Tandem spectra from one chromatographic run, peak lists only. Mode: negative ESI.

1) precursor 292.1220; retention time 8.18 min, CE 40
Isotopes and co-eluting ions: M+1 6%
strong (>30%): 79.957 292.122
medium (5-30%): 51.756 54.420 67.381 122.129 128.269

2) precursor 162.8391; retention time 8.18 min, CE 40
strong (>30%): 75.027
medium (5-30%): 118.993 162.839

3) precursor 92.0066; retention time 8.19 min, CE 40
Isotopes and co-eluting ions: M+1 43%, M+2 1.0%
strong (>30%): 65.014

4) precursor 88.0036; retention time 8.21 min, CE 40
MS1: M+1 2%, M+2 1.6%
strong (>30%): 60.992 88.004
medium (5-30%): 64.046

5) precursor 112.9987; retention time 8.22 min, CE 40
strong (>30%): 68.995

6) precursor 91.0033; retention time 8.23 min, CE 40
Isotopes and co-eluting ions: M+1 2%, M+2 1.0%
strong (>30%): 61.278 62.085

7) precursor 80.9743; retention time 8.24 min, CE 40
strong (>30%): 56.734

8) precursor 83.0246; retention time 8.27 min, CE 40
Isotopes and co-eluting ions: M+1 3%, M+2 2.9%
strong (>30%): 83.025
weak (<5%): 68.001

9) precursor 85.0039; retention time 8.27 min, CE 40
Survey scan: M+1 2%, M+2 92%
strong (>30%): 85.004
medium (5-30%): 57.993

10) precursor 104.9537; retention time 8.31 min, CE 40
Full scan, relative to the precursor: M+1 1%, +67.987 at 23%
strong (>30%): 58.975 59.032 62.034 76.959

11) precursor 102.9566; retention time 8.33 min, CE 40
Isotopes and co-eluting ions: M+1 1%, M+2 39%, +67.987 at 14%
strong (>30%): 59.013
medium (5-30%): 61.988 72.984 74.961

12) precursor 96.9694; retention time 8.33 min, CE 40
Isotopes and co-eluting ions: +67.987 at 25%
strong (>30%): 78.959
medium (5-30%): 96.969

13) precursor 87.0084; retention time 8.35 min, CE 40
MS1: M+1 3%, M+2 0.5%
strong (>30%): 87.008
medium (5-30%): 52.373 52.960 56.707 60.261

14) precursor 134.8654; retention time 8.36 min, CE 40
strong (>30%): 134.866
weak (<5%): 54.733 57.412 59.729 77.846 88.157 96.969 107.690

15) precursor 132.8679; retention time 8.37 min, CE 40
strong (>30%): 132.868
weak (<5%): 78.959 82.935 84.042 96.969 117.903

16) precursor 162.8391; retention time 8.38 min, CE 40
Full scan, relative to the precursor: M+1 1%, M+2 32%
strong (>30%): 118.993 162.839
medium (5-30%): 75.027
weak (<5%): 155.990

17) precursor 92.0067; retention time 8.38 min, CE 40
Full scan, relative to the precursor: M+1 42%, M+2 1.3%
strong (>30%): 65.014

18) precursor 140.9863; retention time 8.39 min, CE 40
strong (>30%): 51.172 53.712 54.992 57.468 58.858 94.471 121.527

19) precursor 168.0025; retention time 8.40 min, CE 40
strong (>30%): 52.146 61.044 76.439 80.230 123.510 147.350

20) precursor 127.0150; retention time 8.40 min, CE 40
strong (>30%): 82.946 82.989 127.015
medium (5-30%): 73.030

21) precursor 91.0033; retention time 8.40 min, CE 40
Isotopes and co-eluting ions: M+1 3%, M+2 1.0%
strong (>30%): 91.030

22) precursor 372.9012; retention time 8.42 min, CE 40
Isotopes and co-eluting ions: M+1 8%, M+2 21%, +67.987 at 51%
strong (>30%): 146.962 174.956
medium (5-30%): 64.192 69.570 74.224 129.980

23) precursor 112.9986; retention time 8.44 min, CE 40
strong (>30%): 68.995

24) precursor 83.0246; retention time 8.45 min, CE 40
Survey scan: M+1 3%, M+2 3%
strong (>30%): 83.025
weak (<5%): 57.034 61.897 68.001

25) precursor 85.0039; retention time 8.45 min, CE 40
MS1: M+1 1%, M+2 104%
strong (>30%): 85.004
medium (5-30%): 57.034
weak (<5%): 57.993 69.905

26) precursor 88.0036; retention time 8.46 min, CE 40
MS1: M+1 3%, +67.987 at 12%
strong (>30%): 60.992 88.004
medium (5-30%): 59.013

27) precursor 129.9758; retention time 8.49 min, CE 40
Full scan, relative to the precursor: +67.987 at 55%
strong (>30%): 61.988
weak (<5%): 54.050 128.127

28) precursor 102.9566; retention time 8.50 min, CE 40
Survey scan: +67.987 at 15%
strong (>30%): 59.013
medium (5-30%): 57.977 67.023 74.967 75.008

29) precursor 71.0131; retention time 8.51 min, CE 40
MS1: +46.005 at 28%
strong (>30%): 71.013
medium (5-30%): 66.304

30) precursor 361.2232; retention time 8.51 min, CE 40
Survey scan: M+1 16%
strong (>30%): 169.977 197.973 241.964 361.224
medium (5-30%): 115.966 139.948 143.961 171.102 201.113 304.790

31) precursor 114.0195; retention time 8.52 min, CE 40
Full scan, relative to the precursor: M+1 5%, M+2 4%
strong (>30%): 68.995
medium (5-30%): 71.013
weak (<5%): 69.999 72.009 114.020

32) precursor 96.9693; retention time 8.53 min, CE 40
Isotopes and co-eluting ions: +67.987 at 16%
strong (>30%): 78.959
medium (5-30%): 96.969

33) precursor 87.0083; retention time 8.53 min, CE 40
strong (>30%): 87.008
weak (<5%): 68.119

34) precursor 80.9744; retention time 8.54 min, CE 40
strong (>30%): 50.890 58.864 69.342

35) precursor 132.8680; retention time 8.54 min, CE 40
strong (>30%): 132.868
weak (<5%): 78.959 94.921 96.970

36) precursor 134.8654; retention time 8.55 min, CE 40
strong (>30%): 134.866
weak (<5%): 59.464 79.670

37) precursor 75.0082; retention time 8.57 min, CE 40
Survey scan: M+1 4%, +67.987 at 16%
strong (>30%): 75.008
weak (<5%): 60.044 72.993

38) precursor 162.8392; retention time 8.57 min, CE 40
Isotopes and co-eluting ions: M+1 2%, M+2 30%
strong (>30%): 118.993 162.839
weak (<5%): 54.709 67.662 72.173 88.846 90.860

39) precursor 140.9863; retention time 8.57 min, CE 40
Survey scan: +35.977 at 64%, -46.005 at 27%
strong (>30%): 51.726 78.864 83.025 101.016 101.753

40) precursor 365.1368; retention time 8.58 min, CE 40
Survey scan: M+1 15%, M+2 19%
strong (>30%): 119.274 137.055 139.260 151.835 220.961

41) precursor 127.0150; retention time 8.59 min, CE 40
strong (>30%): 60.998 82.989

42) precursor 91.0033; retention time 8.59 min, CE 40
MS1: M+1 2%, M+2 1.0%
strong (>30%): 52.611 54.732 59.247 63.202

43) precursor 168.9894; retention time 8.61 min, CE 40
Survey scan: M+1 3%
strong (>30%): 168.989
medium (5-30%): 61.988 80.109 124.885

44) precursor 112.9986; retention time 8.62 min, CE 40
strong (>30%): 68.995

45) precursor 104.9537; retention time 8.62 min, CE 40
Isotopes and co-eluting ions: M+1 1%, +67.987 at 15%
strong (>30%): 56.733 70.560 71.022 76.959

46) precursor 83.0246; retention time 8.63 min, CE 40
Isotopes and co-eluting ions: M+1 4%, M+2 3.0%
strong (>30%): 83.025
weak (<5%): 55.018 68.001

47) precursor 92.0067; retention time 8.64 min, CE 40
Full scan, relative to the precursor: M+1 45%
strong (>30%): 65.014

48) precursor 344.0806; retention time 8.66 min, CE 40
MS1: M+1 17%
strong (>30%): 124.008
medium (5-30%): 79.957 344.080
weak (<5%): 88.002

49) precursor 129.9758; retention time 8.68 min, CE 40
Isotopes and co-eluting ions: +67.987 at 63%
strong (>30%): 61.988
weak (<5%): 51.331 58.525 64.301 78.713 116.143

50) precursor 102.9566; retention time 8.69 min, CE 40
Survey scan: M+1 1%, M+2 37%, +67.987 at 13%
strong (>30%): 59.013 74.961
medium (5-30%): 57.034 61.988 85.894

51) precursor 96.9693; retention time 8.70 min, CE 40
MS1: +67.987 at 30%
strong (>30%): 78.959
medium (5-30%): 96.969

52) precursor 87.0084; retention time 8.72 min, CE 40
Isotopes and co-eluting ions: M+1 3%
strong (>30%): 87.008
weak (<5%): 55.886

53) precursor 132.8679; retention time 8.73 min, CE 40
strong (>30%): 132.868
weak (<5%): 78.959 96.969 119.916

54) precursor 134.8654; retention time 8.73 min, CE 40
strong (>30%): 134.866
weak (<5%): 85.015

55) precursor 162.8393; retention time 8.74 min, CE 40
strong (>30%): 118.993 162.839
weak (<5%): 52.415 116.369 121.053

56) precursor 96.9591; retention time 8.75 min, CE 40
strong (>30%): 78.959
medium (5-30%): 96.960

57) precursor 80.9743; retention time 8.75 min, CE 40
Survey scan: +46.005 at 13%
strong (>30%): 51.944 56.246

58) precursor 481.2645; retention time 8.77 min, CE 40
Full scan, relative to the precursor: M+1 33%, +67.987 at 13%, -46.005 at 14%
strong (>30%): 102.111 104.060 221.123 343.210 361.221 371.750 385.150

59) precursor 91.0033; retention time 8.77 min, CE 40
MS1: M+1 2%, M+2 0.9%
strong (>30%): 59.683 64.218 65.139 81.957 84.532

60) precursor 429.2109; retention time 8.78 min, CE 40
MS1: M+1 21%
strong (>30%): 96.960 151.040 429.210
medium (5-30%): 64.970 122.882 191.015 241.869 260.936

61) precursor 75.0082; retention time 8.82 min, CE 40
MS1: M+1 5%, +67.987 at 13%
strong (>30%): 75.008
weak (<5%): 53.022 72.993

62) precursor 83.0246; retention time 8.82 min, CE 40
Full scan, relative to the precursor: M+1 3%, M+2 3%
strong (>30%): 83.025
weak (<5%): 68.001

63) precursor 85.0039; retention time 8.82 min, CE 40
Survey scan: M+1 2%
strong (>30%): 85.004
weak (<5%): 57.993

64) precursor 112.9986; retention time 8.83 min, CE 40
strong (>30%): 68.995

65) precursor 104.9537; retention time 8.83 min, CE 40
strong (>30%): 55.556 58.982 59.847 67.614 76.958 85.498 96.521 98.224 102.045

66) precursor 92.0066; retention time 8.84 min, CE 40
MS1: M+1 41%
strong (>30%): 65.014

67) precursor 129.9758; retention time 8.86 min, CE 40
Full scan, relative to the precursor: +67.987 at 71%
strong (>30%): 61.988

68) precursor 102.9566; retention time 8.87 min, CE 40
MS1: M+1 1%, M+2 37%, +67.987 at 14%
strong (>30%): 59.013 74.962
medium (5-30%): 61.988 102.957

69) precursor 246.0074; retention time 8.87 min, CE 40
strong (>30%): 76.002 97.997 129.989 134.024 161.890 166.051 189.121 203.083

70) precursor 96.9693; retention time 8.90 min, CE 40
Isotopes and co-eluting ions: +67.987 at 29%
strong (>30%): 78.959
medium (5-30%): 96.969

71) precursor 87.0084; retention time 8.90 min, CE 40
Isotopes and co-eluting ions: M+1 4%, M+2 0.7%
strong (>30%): 87.008
medium (5-30%): 53.111 74.978

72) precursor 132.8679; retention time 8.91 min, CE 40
strong (>30%): 132.868
medium (5-30%): 96.969
weak (<5%): 69.994 84.951

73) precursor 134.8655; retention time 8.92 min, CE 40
strong (>30%): 134.866
weak (<5%): 73.984

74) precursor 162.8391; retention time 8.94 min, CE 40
strong (>30%): 119.050 162.839
medium (5-30%): 118.993

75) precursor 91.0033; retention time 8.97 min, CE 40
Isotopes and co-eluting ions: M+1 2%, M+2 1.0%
strong (>30%): 65.014 72.794 84.562

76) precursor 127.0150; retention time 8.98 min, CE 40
strong (>30%): 82.946 127.015

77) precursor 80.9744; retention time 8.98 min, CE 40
strong (>30%): 55.781 64.942 66.235 72.532

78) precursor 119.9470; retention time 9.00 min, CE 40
strong (>30%): 61.988
weak (<5%): 59.013 89.007

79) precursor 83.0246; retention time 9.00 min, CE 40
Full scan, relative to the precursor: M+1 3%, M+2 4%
strong (>30%): 83.025
weak (<5%): 68.001

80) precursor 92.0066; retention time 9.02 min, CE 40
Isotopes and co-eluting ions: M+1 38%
strong (>30%): 65.014

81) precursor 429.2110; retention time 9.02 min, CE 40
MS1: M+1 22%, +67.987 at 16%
strong (>30%): 91.071 100.980 101.920 126.069 193.085 201.112 223.096 346.067 361.224 380.304

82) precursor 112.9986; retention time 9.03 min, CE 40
strong (>30%): 68.995

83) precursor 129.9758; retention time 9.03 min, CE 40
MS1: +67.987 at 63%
strong (>30%): 61.988

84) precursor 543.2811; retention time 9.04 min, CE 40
strong (>30%): 96.951 105.089 213.128 270.925 280.703 322.211 368.136 396.054 397.675

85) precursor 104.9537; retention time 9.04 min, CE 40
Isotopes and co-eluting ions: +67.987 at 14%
strong (>30%): 57.900 67.074 76.959 89.997

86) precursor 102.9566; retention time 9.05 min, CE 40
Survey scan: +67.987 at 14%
strong (>30%): 59.013 74.962
medium (5-30%): 61.988 77.014

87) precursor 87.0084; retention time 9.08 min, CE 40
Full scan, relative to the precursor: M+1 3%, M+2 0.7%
strong (>30%): 87.008
medium (5-30%): 56.528 59.280

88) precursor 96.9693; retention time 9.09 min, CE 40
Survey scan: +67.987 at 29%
strong (>30%): 78.959
medium (5-30%): 96.969

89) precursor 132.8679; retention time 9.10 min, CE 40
strong (>30%): 132.868
medium (5-30%): 96.969
weak (<5%): 50.638 64.985 68.720 98.696 100.637

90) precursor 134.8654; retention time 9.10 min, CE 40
strong (>30%): 134.866
weak (<5%): 50.003 57.208 58.548 59.353 124.917

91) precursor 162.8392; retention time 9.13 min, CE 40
strong (>30%): 118.993 162.839
medium (5-30%): 94.981
weak (<5%): 52.066 94.924 108.027

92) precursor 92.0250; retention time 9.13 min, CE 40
strong (>30%): 65.014 92.025

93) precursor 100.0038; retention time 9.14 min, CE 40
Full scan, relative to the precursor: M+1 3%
strong (>30%): 100.004
medium (5-30%): 72.993
weak (<5%): 70.154

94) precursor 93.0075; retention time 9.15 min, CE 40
strong (>30%): 65.014
medium (5-30%): 65.998 66.017 93.009

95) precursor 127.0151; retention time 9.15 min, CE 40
strong (>30%): 82.946 82.989

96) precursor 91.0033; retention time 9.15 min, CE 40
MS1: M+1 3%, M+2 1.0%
strong (>30%): 53.046 56.512 62.106 67.475 72.044 88.723

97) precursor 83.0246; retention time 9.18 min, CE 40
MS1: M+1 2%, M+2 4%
strong (>30%): 83.025
weak (<5%): 51.933 68.001 72.905 79.898

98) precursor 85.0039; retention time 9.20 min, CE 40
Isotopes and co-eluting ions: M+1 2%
strong (>30%): 85.004
weak (<5%): 57.993

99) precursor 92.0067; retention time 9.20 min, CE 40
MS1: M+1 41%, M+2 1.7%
strong (>30%): 65.014

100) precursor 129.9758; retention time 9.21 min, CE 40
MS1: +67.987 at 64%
strong (>30%): 61.988

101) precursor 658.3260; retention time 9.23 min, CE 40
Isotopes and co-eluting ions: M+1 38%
strong (>30%): 79.957 478.264 658.333
medium (5-30%): 67.016 368.152

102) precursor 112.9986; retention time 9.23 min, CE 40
strong (>30%): 68.995

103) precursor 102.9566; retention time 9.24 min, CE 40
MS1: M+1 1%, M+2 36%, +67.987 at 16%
strong (>30%): 59.013
medium (5-30%): 57.034 61.988 66.017 74.961 78.017 92.081

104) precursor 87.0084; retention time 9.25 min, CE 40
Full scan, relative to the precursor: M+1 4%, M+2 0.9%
strong (>30%): 87.008
medium (5-30%): 50.728 56.582 58.682 62.661

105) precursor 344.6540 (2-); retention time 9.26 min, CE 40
strong (>30%): 53.441 57.034 57.681 63.694 71.013 74.917 75.008 177.296 204.039 227.044

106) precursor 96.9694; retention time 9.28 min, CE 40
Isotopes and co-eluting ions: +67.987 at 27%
strong (>30%): 78.959
medium (5-30%): 96.969

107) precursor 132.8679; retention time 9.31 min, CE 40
strong (>30%): 132.868
medium (5-30%): 96.969
weak (<5%): 51.929 63.386 67.686 104.430

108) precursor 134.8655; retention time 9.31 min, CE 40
strong (>30%): 134.866
weak (<5%): 73.822 84.480 90.788 103.554

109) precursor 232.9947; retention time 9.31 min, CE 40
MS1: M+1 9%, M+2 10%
strong (>30%): 79.957 96.969 136.932 153.038 164.928 232.995
medium (5-30%): 92.087 133.038

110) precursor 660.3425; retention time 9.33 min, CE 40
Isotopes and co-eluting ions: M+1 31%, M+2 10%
strong (>30%): 660.338
medium (5-30%): 79.957 194.786 263.214 266.716 329.348 550.978 615.597

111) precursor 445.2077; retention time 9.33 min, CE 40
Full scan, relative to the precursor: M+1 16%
strong (>30%): 62.912 93.869 113.025 158.192 192.230 213.204 255.021

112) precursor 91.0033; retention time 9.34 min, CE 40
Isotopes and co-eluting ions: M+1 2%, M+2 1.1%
strong (>30%): 70.516 83.343

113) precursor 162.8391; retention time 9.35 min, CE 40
strong (>30%): 118.993 162.839
medium (5-30%): 119.051

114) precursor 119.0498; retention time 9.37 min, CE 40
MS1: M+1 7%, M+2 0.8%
strong (>30%): 119.050
medium (5-30%): 71.013
weak (<5%): 59.013 61.988 117.019

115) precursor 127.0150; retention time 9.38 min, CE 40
strong (>30%): 82.946 97.965 127.015

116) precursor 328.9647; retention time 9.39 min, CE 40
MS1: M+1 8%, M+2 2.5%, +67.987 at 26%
strong (>30%): 119.051 199.008
medium (5-30%): 79.957

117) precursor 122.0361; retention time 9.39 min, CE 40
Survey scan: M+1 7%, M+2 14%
strong (>30%): 96.590 122.032

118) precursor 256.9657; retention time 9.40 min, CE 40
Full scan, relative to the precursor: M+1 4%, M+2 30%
strong (>30%): 119.050 199.008
weak (<5%): 79.957

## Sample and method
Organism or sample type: Canis lupus familiaris
Acquired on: Thermo Q Exactive Orbitrap
Material: serum
This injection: chromatography: Reversed phase; ACE Excel 2 C18-PFP (100 x 2.1mm, 2um)
Title: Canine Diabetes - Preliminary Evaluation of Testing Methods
